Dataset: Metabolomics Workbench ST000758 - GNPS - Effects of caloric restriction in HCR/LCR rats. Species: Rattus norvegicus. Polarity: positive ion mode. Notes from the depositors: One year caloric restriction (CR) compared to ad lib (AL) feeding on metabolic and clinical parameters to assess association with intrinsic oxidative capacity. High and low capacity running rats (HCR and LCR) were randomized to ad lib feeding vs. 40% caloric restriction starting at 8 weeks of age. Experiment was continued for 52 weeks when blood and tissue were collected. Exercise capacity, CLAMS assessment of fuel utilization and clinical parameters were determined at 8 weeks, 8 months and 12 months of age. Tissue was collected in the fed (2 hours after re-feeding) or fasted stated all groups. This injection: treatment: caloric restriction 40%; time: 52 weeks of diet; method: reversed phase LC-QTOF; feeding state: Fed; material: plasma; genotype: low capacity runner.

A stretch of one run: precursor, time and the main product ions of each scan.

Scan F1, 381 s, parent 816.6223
MAJOR (above 33% of base peak): 758.567. MODERATE (8-33%): 816.619 184.073. MINOR (below 8%): 808.581.

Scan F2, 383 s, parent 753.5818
MAJOR (above 33% of base peak): 753.578 581.540 369.353 370.356. MODERATE (8-33%): 579.532 580.535 718.558 718.532 700.537 368.352 331.198 367.332 700.550 328.304 736.566. MINOR (below 8%): 349.200 368.207 243.208 580.558 184.074 147.118 747.578.

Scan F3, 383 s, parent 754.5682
MAJOR (above 33% of base peak): 754.575 369.350. MODERATE (8-33%): 719.559 184.074 579.532 701.544. MINOR (below 8%): 351.220 367.334 333.206 370.351 315.197 582.542 161.133 732.554 737.557 259.243 287.278 581.536.

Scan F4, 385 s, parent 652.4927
MAJOR (above 33% of base peak): 369.351 652.491. MODERATE (8-33%): 617.514. MINOR (below 8%): 635.463 249.111 161.132 287.271 203.185 147.117 267.123 257.224 215.182 243.210 599.512 617.555 370.363 233.224 123.123 149.135 273.256 259.244 219.211.

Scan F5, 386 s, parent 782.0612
MAJOR (above 33% of base peak): 184.073. MODERATE (8-33%): 759.567 760.573. MINOR (below 8%): 758.566 761.576 780.546 722.474 598.486 185.076 780.042.

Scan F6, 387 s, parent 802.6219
MAJOR (above 33% of base peak): 369.351 784.583 785.584. MODERATE (8-33%): 184.073 786.585. MINOR (below 8%): 767.572 526.332 749.552 735.550 502.327 753.568 367.337 478.325 504.340 161.133 601.517 674.420 399.196 185.075 717.543 147.116 503.324.

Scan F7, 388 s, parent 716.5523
MAJOR (above 33% of base peak): 716.552 575.503. MODERATE (8-33%): 184.074. MINOR (below 8%): 369.349 698.570.

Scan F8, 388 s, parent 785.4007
MAJOR (above 33% of base peak): 184.074 185.077. MODERATE (8-33%): 783.065. MINOR (below 8%): 125.000 86.098.

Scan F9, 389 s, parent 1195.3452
MAJOR (above 33% of base peak): 1195.345. MODERATE (8-33%): 785.587 784.583 786.594. MINOR (below 8%): 808.589 822.585 820.576 809.595 184.074 803.564 787.590 810.613 797.597 796.569 834.592 806.556 758.576 788.540 830.569 811.613 772.591 821.589.

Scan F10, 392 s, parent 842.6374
MAJOR (above 33% of base peak): 784.582. MODERATE (8-33%): 842.636 184.073.

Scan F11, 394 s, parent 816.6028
MAJOR (above 33% of base peak): 758.564. MODERATE (8-33%): 184.073 756.553. MINOR (below 8%): 763.579 781.581 813.967 697.476.

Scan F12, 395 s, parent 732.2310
MAJOR (above 33% of base peak): 184.073. MODERATE (8-33%): 185.076. MINOR (below 8%): 714.594 125.000.

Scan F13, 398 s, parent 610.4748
MAJOR (above 33% of base peak): 610.479 369.351. MODERATE (8-33%): 355.064 229.193 369.371 161.128 283.263 367.347. MINOR (below 8%): 135.116 57.072 575.455 266.995 259.250.

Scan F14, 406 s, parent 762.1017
MAJOR (above 33% of base peak): 184.073. MODERATE (8-33%): 185.076. MINOR (below 8%): 125.000 186.077 759.143 86.097.

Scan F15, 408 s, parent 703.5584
MAJOR (above 33% of base peak): 184.074 369.351 685.553. MODERATE (8-33%): 562.521 429.367 370.355 299.204. MINOR (below 8%): 385.346 161.129 287.267 342.325 685.597 371.369 217.192 335.222 257.226 273.262 445.116 223.070 305.997 161.145 203.189.

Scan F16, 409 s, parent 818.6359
MAJOR (above 33% of base peak): 760.583 810.598. MODERATE (8-33%): 184.073. MINOR (below 8%): 786.598.

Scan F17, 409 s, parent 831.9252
MAJOR (above 33% of base peak): 811.604 810.600 184.074. MODERATE (8-33%): 812.605. MINOR (below 8%): 773.508 649.518 185.076.

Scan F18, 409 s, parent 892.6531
MAJOR (above 33% of base peak): 834.599 892.652. MODERATE (8-33%): 874.667 184.074. MINOR (below 8%): 832.557.

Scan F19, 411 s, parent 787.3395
MAJOR (above 33% of base peak): 184.073. MODERATE (8-33%): 185.076 785.074. MINOR (below 8%): 125.000 184.962 86.098 525.373 524.370.

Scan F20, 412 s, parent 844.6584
MAJOR (above 33% of base peak): 786.599. MODERATE (8-33%): 844.648 184.073. MINOR (below 8%): 810.599.

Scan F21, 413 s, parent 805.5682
MAJOR (above 33% of base peak): 805.570. MODERATE (8-33%): 502.325. MINOR (below 8%): 786.594 506.359 184.072 603.530 788.606 787.600 663.430 765.460 783.565 503.329 790.607 782.562 782.587 789.594 761.449 664.262 782.523 665.460 506.299 665.939.

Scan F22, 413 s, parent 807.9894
MAJOR (above 33% of base peak): 787.601 786.599 184.073. MODERATE (8-33%): 788.605. MINOR (below 8%): 185.076.

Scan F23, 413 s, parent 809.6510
MAJOR (above 33% of base peak): 809.647 184.074. MINOR (below 8%): 786.602 750.513 626.520 787.603 788.609 789.612 791.638 749.514 124.999 625.515.

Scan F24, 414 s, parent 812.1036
MAJOR (above 33% of base peak): 184.073. MODERATE (8-33%): 185.076. MINOR (below 8%): 125.000 808.994 86.098 186.077.

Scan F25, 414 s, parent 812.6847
MAJOR (above 33% of base peak): 184.073 185.076. MODERATE (8-33%): 186.077 809.995. MINOR (below 8%): 125.000 86.098.

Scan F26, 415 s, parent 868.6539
MAJOR (above 33% of base peak): 810.598. MODERATE (8-33%): 868.650 184.073.

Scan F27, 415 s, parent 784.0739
MAJOR (above 33% of base peak): 184.073. MODERATE (8-33%): 369.352 185.076. MINOR (below 8%): 761.584 763.589 765.615 762.599 784.071 760.582 125.000 748.613.

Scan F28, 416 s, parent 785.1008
MAJOR (above 33% of base peak): 184.073. MODERATE (8-33%): 369.350 185.076. MINOR (below 8%): 782.568 760.580 370.361 723.472 783.565 125.000 86.099 766.580 364.184 382.188 186.080.

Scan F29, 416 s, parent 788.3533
MAJOR (above 33% of base peak): 184.073 185.076. MODERATE (8-33%): 186.077 786.067. MINOR (below 8%): 125.000 86.098.

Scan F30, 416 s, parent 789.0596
MAJOR (above 33% of base peak): 184.073 185.076. MODERATE (8-33%): 186.077. MINOR (below 8%): 786.073 125.000 786.596 774.595 86.098.

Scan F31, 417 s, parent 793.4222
MAJOR (above 33% of base peak): 782.576 184.073 786.602 758.565 652.532 759.563 787.596. MODERATE (8-33%): 783.585 734.548 786.578 369.349 760.568 370.356 783.545 604.515 608.566 604.535 775.566 734.514 760.607 509.338 185.073.

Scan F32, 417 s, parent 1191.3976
MAJOR (above 33% of base peak): 786.597 810.595. MODERATE (8-33%): 787.599 1191.380. MINOR (below 8%): 811.596 184.073 809.581 808.578 788.602.

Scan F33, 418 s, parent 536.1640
MAJOR (above 33% of base peak): 536.165 281.051 503.105. MODERATE (8-33%): 415.035 519.141 326.964 299.060 341.018. MINOR (below 8%): 147.065 221.086 149.044 265.020 223.064 359.029 225.040 344.980 73.048 297.085 207.032.

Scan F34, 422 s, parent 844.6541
MAJOR (above 33% of base peak): 786.598. MODERATE (8-33%): 844.648 184.073.

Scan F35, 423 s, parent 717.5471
MAJOR (above 33% of base peak): 383.331 184.073 369.351. MODERATE (8-33%): 699.545 370.356 349.203 331.202 576.540. MINOR (below 8%): 715.263 330.205 700.546 367.337 313.185 348.217 161.135 599.468 135.119 147.117.

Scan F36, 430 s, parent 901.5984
MAJOR (above 33% of base peak): 848.679 219.173 901.597 814.611 799.514. MODERATE (8-33%): 564.337 534.522 884.675 800.606 884.527 784.469 813.616 866.682 632.319 799.471 800.638 350.339. MINOR (below 8%): 362.171 589.477 184.074 163.110 743.457.

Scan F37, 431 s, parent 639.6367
MAJOR (above 33% of base peak): 639.640 88.113 534.519 622.313. MODERATE (8-33%): 622.409 264.268 622.441 552.529. MINOR (below 8%): 566.245 552.569 566.327 566.355 370.367 509.190 454.124 369.359 336.173 566.267 534.562 223.055 553.088.

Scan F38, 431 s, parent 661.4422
MAJOR (above 33% of base peak): 661.438 605.370. MODERATE (8-33%): 549.312 605.393. MINOR (below 8%): 437.184 493.256 369.348 161.129.

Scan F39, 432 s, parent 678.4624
MAJOR (above 33% of base peak): 661.436. MODERATE (8-33%): 605.376 549.306. MINOR (below 8%): 678.453 537.526 493.270 493.248.

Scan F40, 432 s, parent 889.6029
MAJOR (above 33% of base peak): 799.506 219.173 889.594 788.617. MODERATE (8-33%): 743.439 802.619 687.384 163.114 686.364 581.346 762.555 762.611 307.116 742.423 362.169 686.389 184.071 525.277 524.279. MINOR (below 8%): 580.356 836.624 754.604.

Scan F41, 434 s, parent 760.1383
MAJOR (above 33% of base peak): 184.073. MINOR (below 8%): 185.075 125.001 741.631.

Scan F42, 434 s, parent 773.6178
MAJOR (above 33% of base peak): 773.621. MODERATE (8-33%): 184.074 762.600. MINOR (below 8%): 725.506 370.356 185.077 601.512 763.601 369.350 579.534 371.357 765.608 492.340 764.604 756.565.

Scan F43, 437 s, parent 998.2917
MAJOR (above 33% of base peak): 998.285. MODERATE (8-33%): 371.101 355.071 429.089 963.257 445.121. MINOR (below 8%): 503.106 341.018 281.050 519.137 945.702 267.001 299.061 947.225 945.737 184.074 223.064 359.029 575.503 944.770 963.701 297.081.

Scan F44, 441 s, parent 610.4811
MAJOR (above 33% of base peak): 369.351. MODERATE (8-33%): 575.491 610.481. MINOR (below 8%): 287.277 593.453 593.497 147.118 243.210 259.243 121.103 189.164 338.264 593.523 215.180 161.129.

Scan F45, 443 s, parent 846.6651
MAJOR (above 33% of base peak): 788.614 846.655. MODERATE (8-33%): 184.073.

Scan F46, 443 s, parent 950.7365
MAJOR (above 33% of base peak): 897.690. MODERATE (8-33%): 915.700. MINOR (below 8%): 879.727 617.454 597.484 599.498 897.761 571.461 821.501 879.675 543.416 933.705 863.629 879.763 933.790 571.488 933.732 577.518.

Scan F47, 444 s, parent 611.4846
MAJOR (above 33% of base peak): 370.357 611.487 576.514 369.351. MODERATE (8-33%): 576.483 356.082 149.130 313.273. MINOR (below 8%): 147.115 183.102 314.290 247.252 139.107.

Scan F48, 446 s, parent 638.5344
MAJOR (above 33% of base peak): 369.351 621.307 529.461 638.530. MODERATE (8-33%): 509.176 473.393 603.477 490.399 565.245 161.097 203.106 371.357 621.517. MINOR (below 8%): 237.115 509.195 283.261 489.421 546.466 370.357 88.113 453.143 311.295.

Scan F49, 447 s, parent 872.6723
MAJOR (above 33% of base peak): 814.630 872.668. MODERATE (8-33%): 184.073. MINOR (below 8%): 219.174 819.647 837.632 575.500 837.666 220.178 855.603 855.666.

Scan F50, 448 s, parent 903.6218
MAJOR (above 33% of base peak): 850.699. MODERATE (8-33%): 799.511 219.175 868.708. MINOR (below 8%): 816.637 594.456 596.471 868.676 564.337 593.453 743.436.

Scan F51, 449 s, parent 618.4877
MAJOR (above 33% of base peak): 618.486 369.353. MODERATE (8-33%): 250.144. MINOR (below 8%): 175.147 243.206 147.118 283.259 207.096 601.471 149.131 203.177 161.093 558.456 232.133 189.092 259.243 257.227 161.132 135.113 488.335 207.209 287.267.

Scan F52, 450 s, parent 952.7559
MAJOR (above 33% of base peak): 899.711. MODERATE (8-33%): 917.713. MINOR (below 8%): 597.487 619.465 599.510 881.708 573.488 865.634 601.512 934.739 621.492 617.440 637.490 881.688 817.630.

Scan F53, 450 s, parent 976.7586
MAJOR (above 33% of base peak): 923.707. MODERATE (8-33%): 941.718. MINOR (below 8%): 597.488 599.499 905.685 577.517 643.471 601.517 621.493.

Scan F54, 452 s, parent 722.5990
MAJOR (above 33% of base peak): 367.336. MODERATE (8-33%): 575.498 369.350 581.536 370.355 687.562 669.544 383.327. MINOR (below 8%): 385.345 705.575 368.337 704.588 579.527 371.359 303.227 313.277 601.509 301.222 133.102 337.268 149.135 337.237.

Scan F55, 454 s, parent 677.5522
MAJOR (above 33% of base peak): 677.545 369.353. MODERATE (8-33%): 619.495 617.173. MINOR (below 8%): 383.318 309.212 309.199 291.194 617.195 659.548 287.280 367.330 161.133 149.132 135.116 193.192 233.227 229.200 147.117 81.070 659.571 370.355.

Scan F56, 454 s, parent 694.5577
MAJOR (above 33% of base peak): 694.558 579.532 575.503. MODERATE (8-33%): 421.292 369.351 397.295. MINOR (below 8%): 677.539 641.527 659.523 407.248 549.491.

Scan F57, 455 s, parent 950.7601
MAJOR (above 33% of base peak): 897.691 915.705. MODERATE (8-33%): 599.504. MINOR (below 8%): 597.486 613.477 879.691 933.704 879.733 932.700 611.460 617.454 933.770 615.503 783.629 797.657 575.500 571.477.

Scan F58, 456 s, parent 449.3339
MAJOR (above 33% of base peak): 419.310 59.063 449.335. MODERATE (8-33%): 410.306. MINOR (below 8%): 262.248 151.148.

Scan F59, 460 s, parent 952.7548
MAJOR (above 33% of base peak): 899.711 952.753. MODERATE (8-33%): 917.715. MINOR (below 8%): 573.485 575.504 599.503 881.698 643.469 619.471 617.457.

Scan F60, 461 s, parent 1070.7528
MAJOR (above 33% of base peak): 663.451. MODERATE (8-33%): 680.478 1070.756 607.387. MINOR (below 8%): 551.329 495.263.

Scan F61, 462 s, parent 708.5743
MAJOR (above 33% of base peak): 708.574 575.502. MODERATE (8-33%): 369.351 435.308 411.304 607.391 663.453. MINOR (below 8%): 551.326 549.483 495.263 667.261 409.297 313.272 239.233 663.481 437.324 534.540 663.360 370.361 263.239 411.335 690.523.

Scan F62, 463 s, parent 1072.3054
MAJOR (above 33% of base peak): 1072.301. MODERATE (8-33%): 664.452 371.101 355.068 665.464 663.451 1037.258 445.114. MINOR (below 8%): 813.674 184.072 503.106 429.084 608.387 281.051 519.131 429.099 607.370 682.477 681.476 297.089 223.073 799.188.

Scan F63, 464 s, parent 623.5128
MAJOR (above 33% of base peak): 623.516. MODERATE (8-33%): 59.065.
